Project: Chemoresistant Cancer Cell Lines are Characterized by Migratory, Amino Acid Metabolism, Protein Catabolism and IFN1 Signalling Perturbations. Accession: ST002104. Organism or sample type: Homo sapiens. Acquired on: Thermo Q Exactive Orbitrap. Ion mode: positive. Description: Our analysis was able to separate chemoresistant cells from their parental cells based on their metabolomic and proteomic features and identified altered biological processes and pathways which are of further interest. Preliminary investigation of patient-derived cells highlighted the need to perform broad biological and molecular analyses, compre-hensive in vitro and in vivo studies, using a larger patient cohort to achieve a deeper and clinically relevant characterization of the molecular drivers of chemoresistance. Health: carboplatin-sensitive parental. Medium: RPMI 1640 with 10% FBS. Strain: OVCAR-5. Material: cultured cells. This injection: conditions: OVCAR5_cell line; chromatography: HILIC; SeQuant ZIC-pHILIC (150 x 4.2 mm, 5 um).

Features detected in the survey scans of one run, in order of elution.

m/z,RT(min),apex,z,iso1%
418.7773,2.16,8.3e5,-,-
324.8057,2.19,6.0e5,-,-
351.7518,2.19,5.7e5,-,-
235.9376,2.22,8.4e5,-,-
193.0947,2.22,6.6e5,-,-
147.0001,2.24,1.1e6,-,-
144.9624,2.30,2.8e6,-,-
171.1489,2.33,5.9e5,-,-
289.0969,2.34,5.7e5,-,-
146.9923,2.36,1.8e6,-,-
145.0264,2.36,1.5e6,-,-
144.9404,2.36,8.0e5,-,-
331.2538,2.37,7.2e5,-,-
144.9979,2.39,3.0e6,-,-
146.9961,2.39,1.4e6,-,-
249.1846,2.39,5.8e5,-,-
192.1384,2.42,7.2e5,-,-
326.8233,2.42,6.2e5,-,-
463.6818,2.42,5.7e5,-,-
144.9594,2.46,2.6e6,-,-
144.9665,2.46,2.1e6,-,-
146.9571,2.46,1.1e6,-,-
501.7153,2.48,6.6e5,-,-
144.9628,2.55,2.7e6,-,-
212.0846,2.57,5.7e5,-,-
144.9556,2.57,5.7e5,-,-
145.0051,2.58,2.2e6,-,-
123.9644,2.60,1.7e6,-,-
141.1135,2.60,1.6e6,-,-
146.9623,2.60,1.2e6,-,-
702.4962,2.60,6.1e5,-,-
146.9322,2.64,6.9e5,-,-
249.1847,2.64,5.7e5,-,-
331.2543,2.71,7.0e5,-,-
145.0077,2.72,1.2e6,-,-
684.5716,2.72,7.1e5,-,-
145.0012,2.75,3.8e6,-,-
144.9665,2.75,1.7e6,-,-
146.9998,2.75,1.7e6,-,-
146.9570,2.75,1.3e6,-,-
144.9386,2.77,1.0e6,-,-
287.8148,2.80,6.2e5,-,-
145.0293,2.81,1.3e6,-,-
272.2332,2.81,6.4e5,-,-
151.0966,2.81,5.8e5,-,-
324.8061,2.83,6.5e5,-,-
144.9351,2.87,1.3e6,-,-
145.0256,2.87,8.9e5,-,-
144.9632,2.89,2.9e6,-,-
145.0039,2.89,2.5e6,-,-
146.9614,2.89,1.4e6,-,-
147.0037,2.89,1.2e6,-,-
144.9591,2.92,1.0e6,-,-
250.0509,2.92,8.1e5,-,-
144.9730,2.95,1.7e6,-,-
424.7417,2.95,6.3e5,-,-
463.6823,2.95,6.1e5,-,-
797.5301,2.96,1.0e6,-,-
680.5741,2.96,9.3e5,-,-
810.5259,2.98,1.2e6,1,77
819.5870,2.98,1.1e6,-,-
215.0354,2.98,9.4e5,-,-
239.1389,2.98,9.0e5,-,-
813.5456,2.98,7.0e5,-,-
747.5161,2.98,6.6e5,-,-
475.2967,2.99,1.9e6,1,45
738.5281,2.99,1.8e6,1,41
884.5405,2.99,1.3e6,1,83
778.5616,2.99,1.1e6,-,-
339.2882,3.01,3.0e6,-,-
775.5478,3.01,2.4e6,1,60
816.5727,3.01,2.0e6,1,71
814.5568,3.01,1.7e6,1,53
145.0005,3.01,1.7e6,-,-
679.4358,3.01,1.4e6,-,-
577.5190,3.01,1.0e6,-,-
88.0637,3.01,8.7e5,-,-
651.4032,3.02,3.1e6,1,43
369.3511,3.02,2.5e6,1,33
902.5731,3.02,2.0e6,1,52
812.5414,3.02,1.8e6,-,-
878.5749,3.02,1.5e6,-,-
906.6022,3.02,1.5e6,1,50
570.4724,3.02,1.4e6,-,-
749.5305,3.02,1.4e6,-,-
908.6203,3.02,1.2e6,-,-
786.5258,3.02,1.1e6,1,56
677.4189,3.02,1.1e6,-,-
863.5616,3.02,1.1e6,-,-
734.4957,3.02,7.5e5,-,-
566.3024,3.02,5.9e5,-,-
762.5250,3.04,4.0e6,1,62
852.5572,3.04,3.0e6,1,54
802.5569,3.04,2.3e6,-,-
904.5887,3.04,2.2e6,1,40
760.5110,3.04,2.0e6,1,57
374.2364,3.04,1.0e6,-,-
836.5403,3.04,9.7e5,-,-
144.9382,3.04,8.9e5,-,-
588.4840,3.05,7.7e5,-,-
768.4012,3.05,7.2e5,-,-
801.5516,3.07,2.6e6,-,-
1210.8123,3.07,1.8e6,1,73
766.4023,3.07,1.6e6,-,-
990.6648,3.07,1.4e6,1,91
582.5092,3.07,1.2e6,-,-
603.5357,3.07,1.2e6,-,-
597.6391,3.07,8.7e5,-,-
132.7580,3.07,8.0e5,-,-
584.5239,3.08,1.9e6,-,-
558.5084,3.08,1.8e6,-,-
530.4786,3.08,1.5e6,-,-
803.5618,3.08,9.7e5,1,68
928.2725,3.08,9.0e5,-,-
502.4464,3.08,6.4e5,-,-
618.3120,3.10,3.6e6,-,-
839.3379,3.10,3.0e6,1,50
750.5420,3.10,2.7e6,-,-
436.3422,3.10,2.6e6,1,24
612.5546,3.10,2.6e6,1,43
674.4615,3.10,2.5e6,1,57
610.1838,3.10,2.2e6,-,-
620.3119,3.10,1.9e6,-,-
748.5253,3.10,1.9e6,-,-
480.4050,3.10,1.5e6,-,-
684.5708,3.10,1.1e6,-,-
586.4388,3.12,3.4e6,1,39
536.1657,3.12,1.7e6,1,49
529.3827,3.12,1.6e6,-,-
722.5135,3.12,1.0e6,-,-
474.4155,3.12,9.3e5,-,-
351.2892,3.13,3.5e6,-,-
798.5888,3.13,2.9e6,1,55
1001.7920,3.13,2.0e6,-,-
235.9255,3.13,9.0e5,-,-
441.3295,3.15,3.6e6,-,-
806.5665,3.15,3.1e6,1,60
419.3155,3.15,3.1e6,1,30
507.3690,3.15,2.4e6,2,70
451.3147,3.15,2.2e6,-,-
463.8445,3.15,1.9e6,-,-
611.1851,3.15,1.9e6,-,-
716.5192,3.15,1.4e6,-,-
167.0341,3.15,1.3e6,-,-
930.2694,3.15,1.3e6,-,-
463.3766,3.15,1.2e6,-,-
864.6252,3.16,3.8e6,1,54
769.5912,3.16,3.2e6,-,-
429.3726,3.16,2.5e6,-,-
952.6747,3.16,1.7e6,-,-
190.0500,3.16,1.6e6,-,-
420.2592,3.16,1.4e6,-,-
495.3401,3.16,1.4e6,-,-
615.5739,3.16,1.1e6,-,-
740.6184,3.16,9.3e5,-,-
460.2938,3.16,8.4e5,-,-
408.3104,3.16,7.9e5,-,-
485.3567,3.18,3.4e6,-,-
834.5959,3.18,3.2e6,1,47
1000.7857,3.18,2.8e6,-,-
908.6484,3.18,2.5e6,1,57
502.3151,3.18,2.0e6,-,-
724.5260,3.18,1.9e6,-,-
658.4734,3.18,1.6e6,-,-
589.6452,3.18,1.5e6,-,-
87.1756,3.18,1.4e6,-,-
352.2923,3.18,1.2e6,-,-
121.0286,3.18,1.1e6,-,-
755.4133,3.18,1.1e6,-,-
840.5677,3.19,4.0e6,1,62
884.5916,3.19,2.5e6,-,-
778.5782,3.19,2.2e6,-,-
818.6031,3.19,1.5e6,-,-
928.6170,3.19,1.3e6,-,-
463.3433,3.21,3.0e6,-,-
774.5921,3.21,3.0e6,-,-
209.1536,3.21,1.0e6,-,-
450.3791,3.22,2.9e6,-,-
585.4004,3.22,2.8e6,-,-
766.5735,3.22,2.3e6,-,-
418.3530,3.22,2.0e6,-,-
698.6086,3.22,1.9e6,-,-
354.3363,3.22,1.7e6,-,-
441.8315,3.22,1.3e6,-,-
438.3421,3.22,1.3e6,-,-
87.2874,3.22,9.3e5,-,-
425.3667,3.24,3.5e6,-,-
355.3684,3.24,3.1e6,-,-
678.5042,3.24,2.7e6,-,-
226.1802,3.24,2.6e6,-,-
735.5649,3.24,2.5e6,-,-
336.3269,3.24,1.9e6,-,-
301.2161,3.24,1.6e6,-,-
717.5617,3.24,1.6e6,-,-
485.8578,3.24,1.5e6,-,-
404.2362,3.24,1.4e6,-,-
777.5767,3.25,3.6e6,-,-
742.5757,3.25,1.6e6,-,-
646.4995,3.25,1.6e6,-,-
526.3961,3.25,1.2e6,-,-
313.2736,3.27,3.2e6,-,-
360.3469,3.27,2.8e6,-,-
87.3970,3.27,2.8e6,-,-
567.3705,3.27,2.2e6,-,-
284.1894,3.27,1.9e6,-,-
767.5763,3.27,1.6e6,-,-
602.4745,3.27,1.5e6,-,-
394.3151,3.27,1.5e6,-,-
87.6230,3.27,1.4e6,-,-
586.3967,3.27,1.4e6,-,-
570.4212,3.27,1.3e6,-,-
196.6481,3.27,1.2e6,-,-
92.0581,3.27,9.7e5,-,-
795.6084,3.28,3.5e6,-,-
769.5947,3.28,3.5e6,-,-
614.5705,3.28,3.0e6,1,58
341.3050,3.28,2.3e6,-,-
87.1759,3.28,1.5e6,-,-
352.3204,3.28,1.3e6,-,-
775.5988,3.28,1.1e6,-,-
717.6165,3.28,9.9e5,-,-
773.5829,3.30,3.7e6,-,-
800.6136,3.30,3.0e6,-,-
303.2894,3.30,2.7e6,-,-
401.3087,3.30,2.2e6,-,-
622.4420,3.30,2.0e6,-,-
374.3264,3.30,1.7e6,-,-
363.3103,3.30,1.5e6,-,-
840.6397,3.30,1.1e6,-,-
771.6090,3.31,3.2e6,-,-
373.2944,3.31,2.7e6,-,-
381.3401,3.31,2.3e6,-,-
184.0672,3.31,9.7e5,-,-
445.3355,3.33,4.0e6,-,-
690.5394,3.33,2.7e6,-,-
716.5573,3.33,2.6e6,-,-
299.2581,3.33,2.2e6,-,-
238.9147,3.33,1.1e6,-,-
790.6185,3.34,2.1e6,-,-
836.6119,3.34,2.1e6,-,-
146.9866,3.34,1.2e6,-,-
85.8465,3.34,9.2e5,-,-
726.6392,3.34,9.0e5,-,-
409.3716,3.36,3.0e6,-,-
391.3418,3.37,3.1e6,-,-
319.2841,3.37,1.3e6,-,-
769.5350,3.37,1.3e6,-,-
712.5841,3.37,1.1e6,-,-
184.0744,3.37,1.1e6,-,-
87.6209,3.37,9.8e5,-,-
103.9585,3.37,6.5e5,-,-
721.5881,3.39,1.7e6,-,-
306.3002,3.39,1.5e6,-,-
167.0340,3.39,1.4e6,-,-
316.2846,3.39,1.3e6,-,-
357.3005,3.39,1.2e6,-,-
285.2260,3.39,8.8e5,-,-
675.5425,3.40,2.5e6,-,-
378.2644,3.40,2.2e6,-,-
339.2891,3.40,1.6e6,-,-
383.2174,3.40,1.6e6,-,-
392.3398,3.40,1.5e6,-,-
271.2269,3.40,1.4e6,-,-
780.5492,3.40,1.1e6,-,-
672.5948,3.42,3.4e6,-,-
422.3474,3.42,2.6e6,-,-
308.2796,3.42,1.7e6,-,-
375.3103,3.42,1.6e6,-,-
691.5421,3.42,1.4e6,-,-
87.5086,3.42,1.3e6,-,-
788.5326,3.42,1.1e6,-,-
729.5869,3.42,8.7e5,-,-
284.2220,3.43,2.8e6,-,-
355.2842,3.43,2.5e6,-,-
434.3842,3.43,1.3e6,-,-
370.2589,3.43,1.1e6,-,-
432.3682,3.43,1.1e6,-,-
337.3131,3.43,1.1e6,-,-
310.3105,3.45,1.7e6,-,-
354.2678,3.45,1.6e6,-,-
749.6131,3.45,1.3e6,-,-
679.5673,3.45,1.0e6,-,-
761.5129,3.45,1.0e6,-,-
205.0857,3.45,1.0e6,-,-
247.2267,3.46,3.5e6,-,-
693.5603,3.46,1.9e6,-,-
801.6180,3.46,1.4e6,-,-
767.5785,3.46,1.2e6,-,-
246.1521,3.48,2.4e6,-,-
599.3197,3.48,2.3e6,-,-
775.6368,3.48,1.8e6,-,-
410.2955,3.48,1.7e6,-,-
387.2581,3.48,1.3e6,-,-
362.2901,3.48,1.1e6,-,-
364.3070,3.48,1.0e6,-,-
717.6151,3.48,9.2e5,-,-
265.2561,3.48,8.5e5,-,-
320.3160,3.49,2.0e6,-,-
524.2982,3.49,1.6e6,-,-
822.6252,3.49,7.7e5,-,-
332.2874,3.51,2.6e6,-,-
630.5111,3.51,1.4e6,-,-
291.2165,3.52,2.3e6,-,-
673.5971,3.52,1.5e6,-,-
292.2846,3.52,1.3e6,-,-
345.1850,3.52,1.3e6,-,-
149.1325,3.52,1.2e6,-,-
508.7071,3.52,1.2e6,-,-
682.5731,3.52,1.1e6,-,-
816.6391,3.54,2.0e6,-,-
347.2791,3.54,1.7e6,-,-
265.1799,3.54,8.7e5,-,-
436.3999,3.55,1.9e6,-,-
167.1431,3.55,1.1e6,-,-
207.1743,3.55,8.8e5,-,-
308.2431,3.57,2.9e6,-,-
700.6248,3.57,2.5e6,-,-
616.3452,3.57,2.3e6,-,-
269.2110,3.57,1.4e6,-,-
191.1794,3.57,1.3e6,-,-
324.8259,3.57,1.1e6,-,-
219.1745,3.57,1.0e6,-,-
370.2586,3.57,9.0e5,-,-
144.9930,3.58,1.8e6,-,-
447.3107,3.58,1.7e6,-,-
289.2737,3.58,7.5e5,-,-
276.2169,3.60,1.4e6,-,-
276.1365,3.60,1.3e6,-,-
300.2170,3.60,1.1e6,-,-
343.3205,3.60,9.6e5,-,-
144.9374,3.60,7.0e5,-,-
184.0670,3.60,6.3e5,-,-
209.1900,3.61,2.1e6,-,-
659.5452,3.61,1.6e6,-,-
699.6202,3.61,9.3e5,-,-
708.5455,3.61,8.4e5,-,-
288.2534,3.63,3.3e6,-,-
158.0813,3.63,2.5e6,-,-
353.1898,3.63,9.3e5,-,-
209.1539,3.63,9.2e5,-,-
332.2028,3.63,8.8e5,-,-
315.1743,3.64,2.3e6,-,-
421.3172,3.64,1.7e6,-,-
255.1589,3.64,1.4e6,-,-
372.2741,3.64,1.2e6,-,-
374.2365,3.64,7.4e5,-,-
153.1275,3.64,7.3e5,-,-
622.4414,3.64,7.2e5,-,-
331.2494,3.64,7.1e5,-,-
510.3921,3.66,1.9e6,-,-
671.5972,3.66,1.2e6,-,-
525.3742,3.66,1.1e6,-,-
679.5643,3.66,9.7e5,-,-
249.1847,3.66,9.4e5,-,-
807.5699,3.66,8.2e5,-,-
272.1854,3.67,2.9e6,-,-
228.1958,3.69,2.3e6,-,-
711.5741,3.69,1.6e6,-,-
163.0755,3.69,1.2e6,-,-
793.5930,3.69,1.2e6,-,-
144.9665,3.69,9.8e5,-,-
282.2794,3.69,9.1e5,-,-
316.1776,3.69,8.7e5,-,-
217.1799,3.70,1.9e6,-,-
289.2537,3.70,1.5e6,-,-
701.6220,3.70,9.0e5,-,-
420.3319,3.70,8.4e5,-,-
324.8656,3.70,8.1e5,-,-
331.2050,3.72,2.6e6,-,-
239.1275,3.72,2.0e6,-,-
408.3106,3.72,1.7e6,-,-
657.5462,3.72,1.3e6,-,-
798.6331,3.72,1.2e6,-,-
333.2998,3.72,1.1e6,-,-
184.0669,3.72,8.1e5,-,-
199.1693,3.72,7.0e5,-,-
716.6108,3.73,3.9e6,-,-
705.5803,3.73,1.8e6,-,-
403.3052,3.73,1.2e6,-,-
615.5740,3.73,9.6e5,-,-
480.3445,3.73,8.9e5,-,-
334.3316,3.73,8.3e5,-,-
699.6158,3.73,7.6e5,-,-
811.6694,3.75,1.2e6,-,-
294.1520,3.75,1.1e6,-,-
777.5802,3.75,8.8e5,-,-
340.2382,3.75,8.6e5,-,-
184.0744,3.75,7.5e5,-,-
217.1072,3.75,6.9e5,-,-
406.3518,3.75,5.8e5,-,-
133.0861,3.76,1.8e6,-,-
145.1223,3.76,1.5e6,-,-
252.2168,3.76,1.1e6,-,-
505.7122,3.76,9.8e5,-,-
244.2270,3.76,8.7e5,-,-
562.4490,3.78,2.5e6,1,29
89.0597,3.78,1.2e6,-,-
590.4815,3.79,1.1e6,-,-
739.6067,3.79,6.8e5,-,-
494.3247,3.81,1.4e6,-,-
